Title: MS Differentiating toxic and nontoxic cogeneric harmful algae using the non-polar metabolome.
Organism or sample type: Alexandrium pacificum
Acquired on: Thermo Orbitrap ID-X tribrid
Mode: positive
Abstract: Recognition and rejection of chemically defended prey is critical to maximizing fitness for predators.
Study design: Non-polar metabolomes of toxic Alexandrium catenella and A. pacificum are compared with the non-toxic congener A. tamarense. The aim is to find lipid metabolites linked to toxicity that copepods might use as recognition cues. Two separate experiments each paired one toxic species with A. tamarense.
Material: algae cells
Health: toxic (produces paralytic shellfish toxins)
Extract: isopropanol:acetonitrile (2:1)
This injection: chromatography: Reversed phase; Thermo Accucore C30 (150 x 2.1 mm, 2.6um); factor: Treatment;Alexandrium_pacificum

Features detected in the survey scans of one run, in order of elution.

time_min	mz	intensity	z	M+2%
8.61	1133.851	8.7e5	1	34
8.62	830.760	3.1e6	1	21
8.62	905.757	7.2e5	1	27
8.62	835.715	5.2e5	1	-
8.63	976.832	2.1e6	1	22
8.63	862.786	1.2e6	1	14
8.63	878.797	1.0e6	1	19
8.65	980.901	2.4e6	1	24
8.65	915.778	1.3e6	1	19
8.65	1000.833	1.1e6	-	-
8.65	970.880	8.2e5	1	27
8.65	913.832	7.2e5	-	-
8.65	1706.526	7.2e5	1	21
8.66	954.885	4.0e6	1	20
8.66	968.901	2.0e6	1	24
8.66	955.773	1.7e6	-	-
8.66	889.762	1.5e6	1	20
8.66	994.916	1.5e6	1	23
8.66	1034.911	1.4e6	1	29
8.66	1078.895	1.2e6	1	44
8.66	1731.538	8.0e5	1	91
8.66	1041.889	7.4e5	-	-
8.66	930.848	7.0e5	1	-
8.66	906.849	6.8e5	-	-
8.66	1741.559	6.7e5	1	-
8.66	984.895	5.8e5	1	-
8.67	1020.896	1.9e6	1	25
8.67	881.748	1.0e6	1	-
8.67	978.849	7.6e5	1	-
8.67	1818.594	7.6e5	1	24
8.67	1807.569	6.5e5	1	71
8.67	1786.509	6.2e5	1	71
8.68	836.771	3.3e6	1	17
8.68	1120.939	1.4e6	1	-
8.68	1781.554	1.3e6	1	109
8.68	800.749	6.4e5	1	-
8.68	1791.574	6.2e5	1	90
8.68	1858.589	6.0e5	1	-
8.69	902.818	2.1e6	-	-
8.69	953.837	1.4e6	1	-
8.69	956.776	1.3e6	1	-
8.69	1040.885	1.0e6	-	-
8.69	980.864	6.0e5	1	-
8.69	947.874	5.3e5	-	-
8.70	898.786	4.5e6	1	-
8.70	810.755	1.0e6	1	19
8.70	1831.570	8.5e5	1	104
8.70	945.731	5.2e5	1	-
8.72	952.834	1.1e6	-	-
8.72	754.729	1.1e6	1	-
8.72	820.812	5.3e5	1	-
8.73	1072.927	1.6e6	1	31
8.73	1030.880	6.2e5	1	30
8.73	1028.860	5.7e5	1	-
8.74	1007.804	2.2e6	1	30
8.74	1086.942	1.2e6	1	41
8.75	856.776	3.7e6	1	20
8.75	981.788	1.9e6	1	21
8.75	808.776	1.8e6	1	19
8.75	1123.888	1.4e6	1	33
8.75	1196.975	7.7e5	-	-
8.75	878.854	5.2e5	1	-
8.76	1046.911	1.6e6	1	26
8.76	1060.927	1.1e6	1	28
8.76	413.266	1.1e6	-	-
8.76	1066.901	6.8e5	-	-
8.77	1026.849	1.8e6	1	-
8.77	1070.932	8.3e5	1	-
8.77	806.760	8.0e5	1	-
8.77	1189.011	7.5e5	1	43
8.77	1203.026	6.2e5	1	-
8.79	910.823	3.0e6	-	-
8.79	1120.944	1.3e6	-	-
8.79	1149.903	1.0e6	1	-
8.79	912.829	5.9e5	-	-
8.79	1215.026	5.7e5	1	-
8.80	1145.951	3.4e6	1	-
8.80	369.352	2.4e6	1	-
8.80	1194.964	2.3e6	1	-
8.80	1042.901	1.7e6	1	22
8.80	1416.159	1.1e6	1	61
8.80	719.574	1.1e6	1	15
8.80	1220.979	7.0e5	-	-
8.80	1253.042	5.1e5	1	-
8.81	1000.833	2.9e6	1	-
8.81	1173.903	1.4e6	1	-
8.81	860.807	1.0e6	1	18
8.81	1239.026	6.6e5	1	-
8.83	1147.967	6.6e5	-	-
8.83	1144.948	4.3e6	-	-
8.83	926.817	4.0e6	1	22
8.83	970.880	9.1e5	1	-
8.83	905.757	7.9e5	1	17
8.83	984.896	6.3e5	1	-
8.85	932.864	1.1e6	1	-
8.85	1740.525	7.6e5	1	66
8.85	1222.994	6.7e5	-	-
8.85	1547.371	5.3e5	1	72
8.86	904.833	2.9e6	1	-
8.86	1735.569	2.6e6	1	69
8.86	908.807	1.5e6	1	-
8.86	952.869	1.5e6	1	28
8.86	577.519	1.4e6	1	-
8.86	887.746	1.2e6	1	24
8.86	966.885	1.0e6	1	-
8.86	903.811	1.0e6	1	-
8.86	848.844	9.6e5	1	-
8.86	1241.063	5.7e5	1	-
8.87	1714.509	1.6e6	1	75
8.87	1715.544	9.8e5	1	76
8.87	880.814	9.3e5	-	-
8.87	1741.560	8.7e5	1	66
8.87	923.729	7.0e5	1	-
8.87	173.448	6.3e5	-	-
8.87	862.859	6.3e5	1	-
8.88	1688.494	1.7e6	1	81
8.89	879.821	1.9e6	1	-
8.89	906.849	1.6e6	1	-
8.89	778.765	1.4e6	1	-
8.89	551.503	9.8e5	1	-
8.89	902.854	9.7e5	1	18
8.89	892.833	7.9e5	1	-
8.89	1665.528	6.3e5	1	43
8.89	871.715	5.8e5	1	-
8.90	1657.522	2.2e6	1	67
8.91	908.864	3.2e6	1	18
8.91	1662.478	6.5e5	1	77
8.91	1497.354	5.6e5	-	-
8.91	1769.590	5.5e5	1	-
8.91	1070.932	5.1e5	-	-
8.92	962.854	1.8e6	1	23
8.92	1096.947	1.3e6	1	37
8.92	173.449	5.1e5	-	-
8.93	829.726	2.7e6	1	16
8.93	1006.916	1.7e6	1	36
8.93	956.901	1.4e6	1	29
8.93	970.916	8.2e5	1	-
8.94	902.817	2.5e6	1	-
8.94	1026.849	1.3e6	1	35
8.94	1020.932	1.3e6	1	18
8.94	941.793	1.2e6	1	32
8.94	664.603	1.2e6	1	-
8.94	1311.172	1.0e6	1	53
8.94	891.778	7.9e5	1	-
8.94	1045.920	5.3e5	-	-
8.95	1002.849	2.5e6	1	30
8.95	910.823	1.3e6	-	-
8.96	1068.917	1.4e6	1	-
8.96	978.864	1.2e6	1	26
8.97	926.817	4.3e6	1	20
8.97	1175.919	2.8e6	1	36
8.97	1125.903	1.9e6	1	-
8.97	1241.042	1.3e6	1	37
8.97	1191.026	1.1e6	1	33
8.97	1205.042	7.5e5	1	45
8.97	1199.994	7.5e5	1	-
8.97	830.796	6.4e5	1	25
8.97	1249.011	5.6e5	1	39
8.97	931.773	5.4e5	1	-
8.99	1020.917	6.6e5	1	22
9.00	804.781	3.1e6	1	19
9.00	874.859	1.9e6	1	17
9.00	888.874	1.2e6	1	21
9.00	1255.057	9.3e5	1	37
9.00	809.736	8.9e5	1	19
9.01	878.796	8.2e5	1	23
9.02	1156.927	3.5e6	1	39
9.02	742.650	9.1e5	1	11
9.04	1267.057	7.5e5	1	44
9.04	1217.042	6.7e5	1	-
9.04	1282.076	5.3e5	-	-
9.05	1147.967	3.7e6	-	-
9.05	1151.919	1.4e6	1	-
9.05	884.807	1.3e6	1	-
9.05	1165.010	5.6e5	1	-
9.06	938.854	6.7e5	1	19
9.06	1201.934	1.7e6	1	40
9.06	1099.888	8.1e5	1	-
9.07	1028.864	4.5e6	1	26
9.07	1146.964	4.3e6	-	-
9.07	1094.932	2.5e6	1	-
9.07	981.858	7.4e5	1	-
9.07	996.932	5.9e5	1	30
9.07	1281.073	5.6e5	-	-
9.08	928.833	1.8e6	1	14
9.08	983.804	1.6e6	1	24
9.08	1048.927	1.2e6	1	29
9.08	1062.942	8.9e5	1	27
9.08	982.916	8.8e5	1	22
9.08	1584.218	7.2e5	1	74
9.08	917.793	7.2e5	1	29
9.09	986.911	2.7e6	1	19
9.09	864.802	1.2e6	1	18
9.10	1022.911	4.1e6	1	25
9.10	972.895	3.9e6	1	22
9.10	907.773	3.4e6	1	19
9.10	1098.955	9.1e5	1	-
9.10	930.849	6.3e5	1	31
9.11	1036.927	2.8e6	1	28
9.12	1158.958	6.6e5	1	37
9.13	808.776	1.5e6	1	15
9.13	1071.936	1.4e6	1	-
9.13	1177.935	8.3e5	1	-
9.13	1167.026	6.2e5	-	-
9.14	1172.979	3.9e6	1	27
9.14	1223.998	2.9e6	1	-
9.14	926.817	1.1e6	1	22
9.14	1044.917	9.0e5	1	-
9.15	862.822	3.0e6	1	19
9.15	787.715	1.2e6	1	16
9.15	852.838	1.2e6	1	14
9.15	866.854	8.3e5	1	20
9.16	1149.983	3.0e6	1	11
9.16	1227.950	7.0e5	1	41
9.16	932.901	5.8e5	1	30
9.17	1096.948	3.7e6	1	-
9.17	836.807	3.2e6	1	16
9.17	1219.057	5.7e5	1	45
9.18	1070.932	1.9e6	-	-
9.18	1101.903	1.2e6	1	-
9.18	1153.934	1.2e6	1	34
9.18	906.885	9.4e5	1	21
9.18	1009.820	6.8e5	1	25
9.18	841.762	6.7e5	1	24
9.18	1168.030	5.9e5	-	-
9.18	1075.888	5.8e5	1	-
9.18	920.901	5.8e5	1	23
9.18	834.791	3.1e6	1	-
9.19	839.747	5.4e5	1	-
9.20	1059.836	7.6e5	1	36
9.21	888.838	2.7e6	1	16
9.21	413.266	1.5e6	-	-
9.21	958.916	6.0e5	1	33
9.21	1156.984	5.8e5	1	-
9.23	1500.253	9.5e5	1	64
9.23	761.621	6.3e5	1	-
9.24	1222.995	3.0e6	-	-
9.24	1249.011	9.3e5	1	34
9.24	1098.962	8.0e5	-	-
9.25	954.849	1.6e6	1	19
9.27	1617.450	8.9e5	1	71
9.28	1125.981	1.1e6	-	-
9.28	1405.251	5.8e5	1	63
9.29	928.833	4.4e6	1	18
9.29	1739.601	1.5e6	1	85
9.29	808.776	1.3e6	1	-
9.29	910.823	9.2e5	1	-
9.29	906.849	8.5e5	-	-
9.29	907.852	8.2e5	1	-
9.29	934.880	7.4e5	1	-
9.29	920.864	6.2e5	-	-
9.29	778.765	5.2e5	1	-
9.29	1198.995	5.2e5	1	-
9.30	1098.962	1.1e6	-	-
9.30	862.823	5.1e5	1	-
9.30	1080.895	3.3e6	1	30
9.30	922.880	2.7e6	1	22
9.30	1032.911	1.7e6	1	23
9.30	1159.000	8.5e5	1	45
9.31	936.896	2.1e6	1	18
9.31	857.757	1.7e6	1	15
9.31	1177.002	5.8e5	-	-
9.32	1252.029	6.7e5	-	-
9.32	1226.011	5.4e5	-	-
9.33	794.681	3.9e6	1	16
9.33	1048.948	2.8e6	1	23
9.33	806.796	1.9e6	1	15
9.33	938.854	1.1e6	1	-
9.33	876.875	1.0e6	1	-
9.33	890.890	7.1e5	1	26
9.33	1020.917	5.9e5	1	-
9.33	994.901	5.1e5	1	-
9.34	1074.963	1.5e6	1	78
9.34	962.854	1.4e6	1	19
9.34	974.911	1.2e6	1	-
9.34	988.927	9.6e5	1	20
9.34	706.650	9.2e5	1	15
9.34	909.788	8.7e5	1	26
9.34	1053.903	7.5e5	1	23
9.34	1090.990	5.9e5	1	42
9.35	1395.266	1.4e6	1	48
9.35	1251.026	8.0e5	-	-
9.36	1016.901	8.9e5	1	41
9.36	1046.932	5.3e5	1	-
9.37	1148.979	3.9e6	-	-
9.37	1184.958	2.7e6	1	43
9.37	1127.919	1.4e6	1	-
9.37	1193.042	9.1e5	1	-
9.37	1207.058	7.0e5	1	-
9.37	1225.010	5.3e5	-	-
9.38	1174.995	1.6e6	1	-
9.38	1185.016	9.8e5	1	38
9.39	1100.979	3.4e6	1	26
9.39	1105.935	6.8e5	1	-
9.41	940.869	3.9e6	1	23
9.41	1129.934	1.7e6	1	27
9.41	1010.948	5.4e5	1	33
9.41	1006.880	3.6e6	1	23
9.41	1072.948	2.2e6	1	-
9.41	1203.026	1.3e6	1	37
9.41	1209.073	1.0e6	1	-
9.41	985.820	9.9e5	1	26
9.42	1098.964	2.3e6	1	-
9.42	1000.927	1.6e6	1	22
9.42	1195.057	1.2e6	1	35
9.42	1014.943	1.1e6	1	31
9.42	906.885	1.1e6	1	20
9.42	1050.943	1.1e6	1	37
9.42	1064.958	9.4e5	1	37
9.42	920.901	8.5e5	1	18
9.42	1181.966	8.3e5	1	44
9.42	1180.021	5.9e5	-	-
9.42	841.762	5.8e5	1	-
9.42	1247.089	5.6e5	1	-
9.43	954.849	4.1e6	1	20
9.43	960.932	1.6e6	1	24
9.43	894.885	1.1e6	1	25
9.43	974.948	1.1e6	1	23
9.43	935.804	8.7e5	1	22
9.43	895.809	6.4e5	1	19
9.43	1253.041	6.0e5	1	-
9.43	1211.031	5.7e5	1	53
9.43	1277.042	5.2e5	-	-
9.44	880.870	1.5e6	1	21
9.44	934.916	1.3e6	1	22
9.44	948.932	1.0e6	1	28
9.44	815.747	9.9e5	1	20
9.44	1201.010	7.3e5	1	-
9.44	537.524	6.4e5	1	-
9.44	869.794	5.6e5	1	-
9.45	1235.089	8.3e5	1	39
9.46	1155.950	1.2e6	1	39
9.46	1303.058	9.2e5	1	45
9.47	1126.994	2.1e6	-	-
9.47	1221.073	9.6e5	1	49
9.48	1050.964	7.2e5	1	30
9.49	1026.943	7.7e5	1	15
9.49	1040.958	6.5e5	1	-
9.49	1081.935	5.5e5	1	37
9.50	911.804	2.5e6	1	24
9.50	1173.073	7.1e5	1	39
9.50	1187.089	5.4e5	1	33
9.51	1102.995	4.4e6	1	30
9.51	1076.979	4.2e6	1	25
9.51	990.943	3.9e6	1	21
9.51	806.796	3.4e6	1	17
9.51	1048.948	1.5e6	1	-
9.51	1022.932	8.8e5	1	-
9.51	1107.950	7.8e5	1	-
9.51	1148.061	6.7e5	1	-
9.51	1147.057	5.4e5	-	-
9.52	950.911	1.8e6	1	24
9.52	964.927	1.2e6	1	23
9.52	885.789	6.9e5	1	20
9.52	1075.967	5.8e5	-	-
9.53	982.880	3.4e6	1	21
9.53	1319.234	2.8e6	1	53
9.53	1129.010	2.7e6	1	32
9.53	770.681	2.5e6	1	19
9.53	1359.266	1.2e6	1	53
9.53	1307.234	9.7e5	1	51
9.53	1421.282	8.1e5	1	50
9.53	1205.041	6.0e5	1	-
9.53	1002.943	5.4e5	1	-
9.54	1179.020	2.2e6	1	42
9.54	668.634	7.6e5	1	13
9.55	836.728	3.3e6	1	19
9.55	1293.219	2.8e6	1	48
9.55	369.352	1.2e6	1	-
9.55	1333.250	8.3e5	1	61
9.55	1917.803	6.1e5	1	97
9.55	1906.807	5.9e5	1	36
9.55	1395.266	5.5e5	1	63
9.56	1100.979	3.8e6	1	-
9.56	1267.203	1.9e6	1	58
9.56	371.316	1.6e6	1	-
9.56	338.342	1.0e6	1	-
9.56	1891.787	6.4e5	1	91
9.56	1171.057	5.4e5	1	-
9.57	984.896	1.7e6	1	21
9.57	1105.993	5.8e5	1	-
9.57	1119.005	5.8e5	1	37
9.58	1078.974	3.1e6	1	30
9.58	1028.958	3.0e6	1	30
9.58	1042.974	2.6e6	1	29
9.58	968.900	6.1e5	1	25
9.59	1092.989	2.3e6	1	38
9.59	1013.851	1.8e6	1	26
9.59	963.835	1.3e6	1	30
9.60	838.822	4.3e6	1	19
9.60	892.869	1.7e6	1	18
9.60	908.901	7.5e5	1	26
9.60	1060.927	7.2e5	1	34
9.60	464.373	6.5e5	-	-
9.60	922.916	5.8e5	1	-
9.63	1105.010	3.0e6	1	33
9.63	1084.984	6.8e5	1	32
9.63	1175.089	5.7e5	1	34
9.64	1131.026	3.7e6	1	32
9.64	1076.979	1.7e6	1	-
